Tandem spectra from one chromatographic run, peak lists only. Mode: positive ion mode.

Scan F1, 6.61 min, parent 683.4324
m/e;Int.
109.0981;7.6
121.0980;6.7
158.9647;6.9
184.0802;6.9
283.0475;6.5
310.8411;7.1
413.1440;7.2
417.2402;8.5
502.9732;9.0
683.4371;100.0

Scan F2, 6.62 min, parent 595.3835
m/e;Int.
128.9540;5.3
144.0680;5.6
184.8916;10.6
252.8757;12.2
252.9817;5.1
253.8708;8.9
293.1646;6.5
312.3215;5.1
335.8934;5.4
595.3829;100.0

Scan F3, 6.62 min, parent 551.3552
m/e;Int.
184.8840;8.1
185.8965;8.6
210.1808;6.5
222.1439;7.8
298.2660;10.8
315.1817;7.7
345.2129;8.3
437.2764;9.9
519.8312;12.1
551.3600;100.0

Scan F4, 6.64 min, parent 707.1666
m/e;Int.
125.0024;8.4
184.0730;100.0
185.0842;5.1
200.9503;5.8
264.9312;5.1
707.1666;16.5

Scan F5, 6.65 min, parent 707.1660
m/e;Int.
86.0984;4.1
184.0743;100.0
185.0790;11.1
707.1762;14.0

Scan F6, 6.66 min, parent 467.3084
m/e;Int.
181.0851;19.6
215.1763;19.6
370.3242;26.9
387.2476;21.0
464.3006;21.5
464.4207;46.1
464.7420;25.1
465.1970;21.0
465.2540;18.7
467.3115;100.0

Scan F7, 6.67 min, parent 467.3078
m/e;Int.
123.0827;19.1
144.9916;19.1
210.0967;22.5
217.1965;18.6
226.9560;21.6
325.1748;18.6
423.2287;20.3
448.3899;22.5
465.4240;46.2
467.3067;100.0

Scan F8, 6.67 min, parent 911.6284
m/e;Int.
90.9775;15.8
227.9514;13.7
305.9842;15.8
517.2854;15.1
656.5961;13.1
780.5815;18.5
839.6642;17.2
840.6692;26.3
841.6750;21.2
911.6189;100.0

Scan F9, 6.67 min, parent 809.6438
m/e;Int.
158.9602;4.7
184.0733;100.0
200.9524;8.0
226.9476;6.3
336.9274;5.7
626.5898;14.5
627.5801;10.9
750.5778;19.4
751.5889;8.3
809.6415;5.7

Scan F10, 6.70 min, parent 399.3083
m/e;Int.
86.0999;6.5
96.0927;8.1
184.0800;21.4
185.0759;6.0
240.2671;5.2
262.8680;8.7
264.2469;6.5
285.1676;5.3
383.3706;5.0
399.3070;100.0

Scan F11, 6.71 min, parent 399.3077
m/e;Int.
83.0875;6.7
90.9558;6.2
133.1023;5.7
162.1304;7.2
202.8987;6.7
246.8631;5.5
298.2765;6.4
312.2912;7.0
343.2100;6.9
399.3100;100.0

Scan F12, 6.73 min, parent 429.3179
m/e;Int.
90.9769;52.1
144.9892;5.6
158.9638;45.1
185.8857;5.2
226.9516;15.3
303.1903;4.4
311.2960;4.3
371.2832;5.8
392.2772;4.8
429.3183;100.0

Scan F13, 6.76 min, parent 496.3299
m/e;Int.
82.9451;10.2
83.0619;23.9
90.9772;51.5
158.9649;100.0
184.0722;10.2
184.8850;15.4
185.8903;11.1
224.8795;12.5
226.9489;44.9
496.3302;44.9

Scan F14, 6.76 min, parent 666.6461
m/e;Int.
158.9618;14.1
200.9547;19.4
252.2706;18.2
253.2782;15.4
264.2697;100.0
265.2695;43.9
282.2809;27.8
663.4244;16.5
664.4421;24.4
664.6287;11.6

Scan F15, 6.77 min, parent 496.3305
m/e;Int.
90.9771;74.0
158.9649;100.0
184.8888;10.3
226.9522;37.4
241.1373;10.3
338.2348;11.3
369.3725;10.7
455.3172;19.1
456.3173;15.7
496.3276;59.1

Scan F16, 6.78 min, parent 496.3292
m/e;Int.
83.0596;21.4
90.9765;78.0
158.9654;100.0
226.9522;94.7
435.2338;13.4
455.3134;22.7
456.3135;19.2
488.4432;9.8
494.5587;10.3
496.3283;44.3

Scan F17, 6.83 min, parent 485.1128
m/e;Int.
93.0696;43.9
119.0862;21.0
151.1467;24.9
158.9597;20.0
212.9375;20.0
265.2845;21.5
282.8234;21.0
437.2601;40.5
446.2173;21.5
485.1066;100.0

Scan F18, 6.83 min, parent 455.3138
m/e;Int.
128.9521;9.6
143.1097;7.1
184.8884;48.3
252.0365;6.5
252.8744;14.9
258.2400;7.6
329.1730;23.8
437.2211;12.3
439.2826;6.7
455.3123;100.0

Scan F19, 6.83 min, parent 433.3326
m/e;Int.
90.9768;77.4
97.0652;6.1
149.0238;37.5
158.9637;100.0
182.9002;10.2
184.8876;52.1
185.8218;6.0
226.9518;34.3
231.0590;6.2
252.8717;7.9

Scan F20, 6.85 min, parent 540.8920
m/e;Int.
122.9462;8.9
184.8904;10.0
200.9537;100.0
226.9523;13.0
252.2731;10.1
252.8853;9.4
256.2614;14.2
283.2617;20.8
284.2987;15.9
539.3711;11.1

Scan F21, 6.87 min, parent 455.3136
m/e;Int.
97.1024;7.6
184.8893;30.2
189.0165;7.1
252.8762;21.0
281.8792;8.9
309.1420;8.1
315.1635;8.2
329.1698;9.1
331.1796;8.2
455.3123;100.0

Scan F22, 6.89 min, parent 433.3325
m/e;Int.
85.1016;9.4
90.9771;100.0
149.0229;31.0
158.9647;53.0
159.9652;4.9
184.8901;23.5
226.9521;19.2

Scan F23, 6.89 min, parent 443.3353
m/e;Int.
90.9793;8.7
171.0087;11.5
172.9790;10.4
286.2289;5.5
302.8652;6.2
333.1270;10.2
375.3185;7.4
377.2323;6.4
441.3228;18.7
443.3345;100.0

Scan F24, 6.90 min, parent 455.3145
m/e;Int.
184.8897;15.0
226.9469;2.9
240.2347;2.9
315.1554;7.3
316.1576;3.2
329.1777;11.6
330.2098;3.0
399.3100;3.0
405.7823;3.0
455.3139;100.0

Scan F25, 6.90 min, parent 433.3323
m/e;Int.
85.1034;6.0
90.9773;100.0
149.0239;55.0
158.9646;87.4
182.8971;6.3
184.8907;17.9
226.9521;25.4
273.1819;5.3
373.1609;6.1
431.2713;5.3

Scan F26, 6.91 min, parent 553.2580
m/e;Int.
128.9507;3.2
193.1299;2.3
283.2612;2.3
419.1861;13.2
420.1810;2.6
437.2594;3.4
550.5392;2.3
550.6281;10.8
551.6320;4.6
553.2573;100.0

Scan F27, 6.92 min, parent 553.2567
m/e;Int.
80.9498;2.2
268.2994;2.8
381.1762;1.9
406.1614;2.0
419.1881;11.0
437.2575;1.9
550.6302;13.0
551.3555;2.4
551.6216;5.1
553.2540;100.0

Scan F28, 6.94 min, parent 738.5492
m/e;Int.
158.9622;4.2
184.0721;7.2
226.9516;8.1
264.9295;3.1
456.3114;3.5
484.3233;4.4
558.4859;3.3
673.4944;4.6
735.5135;6.7
738.5492;100.0

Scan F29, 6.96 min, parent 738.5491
m/e;Int.
90.9767;2.7
184.0723;8.2
200.9470;2.6
226.9521;4.2
264.2705;2.0
455.3116;6.2
456.3226;2.1
556.5064;1.9
735.5029;2.4
738.5504;100.0

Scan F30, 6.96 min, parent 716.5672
m/e;Int.
184.0745;31.9
252.2684;28.3
264.2684;100.0
265.2704;12.2
282.2767;18.1
506.4932;8.9
518.4885;26.7
519.4978;8.0
536.4993;21.4
537.5072;7.3

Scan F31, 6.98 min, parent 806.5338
m/e;Int.
184.0732;100.0
200.9521;5.9
226.9522;8.8
626.5852;9.9
627.5863;5.1
738.5494;20.2
739.5457;9.3
750.5862;6.2
804.6655;4.3

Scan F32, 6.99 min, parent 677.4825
m/e;Int.
173.1530;5.1
200.9527;100.0
226.9527;16.1
264.2733;5.6
336.9254;21.7
536.4965;5.8
537.5197;5.1
653.0916;5.5
675.4233;6.6
677.4810;99.4

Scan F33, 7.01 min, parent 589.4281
m/e;Int.
158.9639;4.6
174.9571;3.4
184.8895;6.0
216.9306;5.2
252.8743;18.2
455.3168;17.1
554.3779;6.9
586.5534;3.5
587.5477;20.3
589.4257;100.0

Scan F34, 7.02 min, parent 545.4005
m/e;Int.
90.9771;15.3
226.8777;4.6
252.8789;4.5
294.8676;7.4
321.8752;4.5
342.2062;3.4
363.8486;5.3
542.5679;6.7
543.5767;3.7
545.4040;100.0

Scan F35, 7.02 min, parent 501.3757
m/e;Int.
90.9771;29.2
158.9641;45.6
159.9728;3.6
184.8906;8.8
226.9530;18.7
240.2400;4.6
252.8777;9.2
499.3217;2.6
499.4896;3.6
501.3757;100.0

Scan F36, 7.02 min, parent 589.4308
m/e;Int.
226.9503;10.7
250.8757;10.0
252.8794;14.4
320.8924;7.6
455.3139;7.7
456.3141;8.1
519.1473;6.8
586.5103;7.4
587.5554;34.6
589.4306;100.0

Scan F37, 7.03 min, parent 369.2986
m/e;Int.
128.9558;3.8
137.0578;3.3
164.9397;3.4
167.9953;4.5
184.8881;19.9
185.8895;3.9
241.0575;5.4
268.9765;5.2
361.0626;3.9
369.2976;100.0

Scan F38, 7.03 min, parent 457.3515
m/e;Int.
171.0054;3.7
184.8888;16.0
185.8928;2.3
186.9927;2.3
250.9562;2.5
315.1607;4.6
454.4522;3.5
455.3147;50.8
455.4191;2.6
457.3509;100.0

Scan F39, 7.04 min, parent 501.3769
m/e;Int.
90.9773;83.4
158.9641;100.0
161.0175;9.9
184.8910;10.4
226.9513;56.9
252.8756;16.7
435.2055;5.6
499.3701;8.4
499.8184;6.1
501.3775;66.9

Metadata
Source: Prevotella sp. oral taxon 472
Acquired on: maXis
Time: 72 h anaerobic incubation
Method: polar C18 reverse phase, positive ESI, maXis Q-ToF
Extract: methanol
Medium: fecal culture medium with bile salts
Strain: Prevotella sp. F0295
Material: bacterial culture
Project: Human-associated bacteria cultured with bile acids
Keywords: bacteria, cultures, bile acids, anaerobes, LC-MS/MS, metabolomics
